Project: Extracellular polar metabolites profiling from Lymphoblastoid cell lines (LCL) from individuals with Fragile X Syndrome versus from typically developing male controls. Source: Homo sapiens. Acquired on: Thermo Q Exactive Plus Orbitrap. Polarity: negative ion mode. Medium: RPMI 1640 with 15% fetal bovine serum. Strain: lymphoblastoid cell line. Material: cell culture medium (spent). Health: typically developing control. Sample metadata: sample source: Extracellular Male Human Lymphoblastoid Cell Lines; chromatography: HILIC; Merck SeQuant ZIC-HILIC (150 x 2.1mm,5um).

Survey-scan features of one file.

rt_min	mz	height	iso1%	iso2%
8.37	482.168	6.2e4	-	-
8.37	115.050	5.9e4	-	-
8.37	662.172	4.8e4	-	-
8.39	244.987	4.1e5	-	-
8.39	116.920	3.0e5	-	-
8.39	128.030	1.9e5	-	-
8.39	98.938	1.7e5	-	-
8.39	188.056	1.6e5	-	-
8.39	164.071	1.6e5	-	-
8.39	132.042	1.2e5	-	-
8.39	164.975	1.0e5	-	-
8.39	335.031	8.7e4	-	-
8.39	145.086	7.8e4	-	-
8.39	278.043	7.7e4	-	-
8.39	466.124	7.1e4	-	-
8.39	182.045	7.0e4	-	-
8.39	319.019	6.3e4	-	-
8.39	647.156	6.0e4	-	-
8.39	329.087	5.9e4	-	-
8.39	255.114	5.5e4	-	-
8.40	480.103	7.5e4	-	-
8.40	255.100	4.9e4	-	-
8.42	132.922	3.0e5	-	-
8.42	361.007	1.4e5	9	-
8.42	260.971	1.4e5	-	-
8.42	184.062	1.4e5	-	-
8.42	151.983	1.3e5	-	-
8.42	265.083	1.2e5	-	-
8.42	138.030	1.2e5	-	-
8.42	188.103	1.1e5	-	-
8.42	102.931	9.6e4	-	-
8.42	135.055	9.3e4	-	-
8.42	117.918	8.5e4	-	-
8.42	206.971	8.2e4	-	-
8.42	96.055	7.2e4	-	-
8.42	465.089	7.1e4	-	-
8.42	265.020	6.8e4	-	-
8.42	223.073	6.6e4	-	-
8.42	299.025	6.5e4	-	-
8.42	145.097	6.4e4	-	-
8.42	224.056	5.7e4	-	-
8.42	224.094	5.5e4	-	-
8.42	238.072	5.4e4	-	-
8.42	204.088	5.4e4	-	-
8.42	252.100	5.4e4	-	-
8.42	238.084	4.9e4	-	-
8.44	168.970	4.4e5	-	-
8.44	130.040	3.6e5	-	-
8.44	186.078	3.3e5	-	-
8.44	487.179	2.1e5	19	6
8.44	187.062	1.9e5	-	-
8.44	162.066	1.8e5	-	-
8.44	204.976	1.8e5	-	-
8.44	293.099	1.7e5	19	24
8.44	467.149	1.6e5	22	-
8.44	213.089	1.3e5	-	-
8.44	243.062	1.1e5	-	-
8.44	213.185	8.6e4	-	-
8.44	115.022	8.5e4	-	-
8.44	342.035	7.7e4	-	-
8.44	143.045	6.4e4	-	-
8.44	277.115	6.4e4	-	-
8.44	445.154	5.8e4	30	-
8.44	144.066	5.8e4	-	-
8.44	96.044	4.8e4	-	-
8.47	186.981	1.5e5	-	-
8.47	341.109	9.5e4	-	-
8.47	319.027	8.0e4	-	-
8.47	119.060	7.9e4	-	-
8.47	112.003	7.3e4	-	-
8.47	74.992	7.2e4	-	-
8.47	113.060	5.9e4	-	-
8.49	285.082	3.2e5	10	2
8.49	253.987	3.2e5	-	-
8.49	453.133	6.7e4	-	-
8.49	199.062	4.8e4	-	-
8.49	473.163	1.1e5	17	-
8.51	216.023	4.0e5	-	-
8.51	159.067	3.2e5	-	-
8.51	130.040	3.1e5	-	-
8.51	146.965	2.6e5	-	-
8.51	198.078	1.7e5	-	-
8.51	210.078	1.4e5	-	-
8.51	153.027	1.2e5	-	-
8.51	214.073	1.0e5	-	-
8.51	174.066	9.5e4	-	-
8.51	108.038	9.5e4	-	-
8.51	240.089	5.1e4	-	-
8.51	110.999	4.8e4	-	-
8.54	123.055	3.0e5	-	-
8.54	404.105	1.3e5	-	-
8.54	134.895	9.5e4	-	-
8.54	108.055	7.9e4	-	-
8.54	336.079	6.1e4	-	-
8.54	324.094	2.0e5	14	-
8.54	300.081	9.7e4	-	-
8.56	191.986	1.4e5	-	-
8.56	314.097	1.1e5	-	-
8.56	310.077	6.9e4	-	-
8.56	212.056	6.4e4	-	-
8.56	91.930	6.2e4	-	-
8.56	172.957	4.7e4	-	-
8.57	369.121	1.4e5	-	-
8.57	366.109	1.4e5	-	-
8.59	178.050	5.8e4	-	-
8.61	231.023	2.3e5	-	-
8.61	173.046	1.4e5	-	-
8.61	174.078	6.7e4	-	-
8.61	158.126	6.4e4	-	-
8.61	158.035	6.3e4	-	-
8.61	96.055	5.4e4	-	-
8.63	90.008	4.1e5	-	-
8.63	147.067	1.9e5	-	-
8.63	144.056	1.8e5	-	-
8.63	146.035	1.2e5	-	-
8.63	216.089	1.2e5	-	-
8.63	257.034	1.0e5	-	-
8.63	92.928	6.6e4	-	-
8.63	94.976	5.2e4	-	-
8.63	196.909	5.1e4	-	-
8.66	132.029	4.0e5	-	-
8.66	359.045	1.8e5	20	-
8.66	192.911	1.6e5	-	-
8.66	382.101	1.5e5	-	-
8.66	173.056	1.4e5	-	-
8.66	128.029	1.0e5	-	-
8.66	85.998	1.0e5	-	-
8.66	141.959	9.6e4	-	-
8.66	159.970	8.6e4	-	-
8.66	162.892	7.9e4	-	-
8.66	203.093	7.9e4	-	-
8.66	307.008	7.6e4	-	-
8.66	338.067	6.3e4	13	-
8.66	199.062	5.4e4	-	-
8.66	226.096	4.7e4	-	-
8.68	146.038	3.9e5	-	-
8.68	339.988	1.4e5	17	-
8.68	131.090	1.2e5	-	-
8.68	394.134	1.2e5	15	-
8.68	146.101	1.1e5	-	-
8.68	372.996	8.8e4	-	-
8.68	219.976	8.8e4	-	-
8.68	350.016	8.5e4	-	-
8.68	199.986	7.5e4	-	-
8.68	146.031	6.1e4	-	-
8.68	432.674	6.0e4	46	-
8.68	142.040	5.5e4	-	-
8.68	138.948	5.0e4	-	-
8.68	337.063	4.0e5	-	-
8.68	351.014	7.5e4	-	-
8.70	131.034	4.3e5	-	-
8.70	243.977	3.0e5	-	-
8.70	297.022	2.8e5	-	-
8.70	349.019	2.1e5	-	-
8.70	488.163	1.8e5	-	-
8.70	866.856	1.7e5	-	-
8.70	77.968	1.4e5	-	-
8.70	337.051	1.1e5	24	20
8.70	217.063	1.0e5	-	-
8.70	371.998	7.4e4	-	-
8.70	231.006	7.1e4	-	-
8.70	203.960	6.3e4	-	-
8.70	186.025	5.4e4	-	-
8.73	181.975	3.1e5	-	-
8.73	103.058	2.9e5	-	-
8.73	215.960	2.7e5	-	-
8.73	147.042	2.6e5	-	-
8.73	371.001	1.8e5	-	-
8.73	139.980	1.7e5	-	-
8.73	540.037	8.2e4	-	-
8.73	432.924	7.2e4	-	-
8.73	236.056	7.2e4	-	-
8.73	219.175	6.6e4	-	-
8.73	166.959	5.9e4	-	-
8.73	110.975	5.6e4	-	-
8.73	441.034	5.1e4	-	-
8.73	228.944	4.8e4	-	-
8.73	295.998	4.8e4	-	-
8.73	102.931	4.8e4	-	-
8.73	267.012	2.3e5	-	-
8.73	357.035	8.6e4	-	-
8.73	577.903	4.7e4	-	-
8.75	214.048	3.7e5	-	-
8.75	186.040	2.8e5	-	-
8.75	130.040	2.3e5	-	-
8.75	72.008	1.8e5	-	-
8.75	247.969	1.5e5	-	-
8.75	202.980	1.2e5	-	-
8.75	78.965	1.1e5	-	-
8.75	315.069	1.0e5	-	-
8.75	82.953	9.3e4	-	-
8.75	577.234	9.0e4	95	-
8.75	323.949	6.3e4	13	-
8.75	366.064	5.4e4	-	-
8.75	109.933	5.2e4	-	-
8.75	203.056	5.0e4	-	-
8.75	128.041	4.9e4	-	-
8.78	128.029	1.4e5	-	-
8.78	191.019	1.2e5	-	-
8.78	254.067	1.2e5	16	-
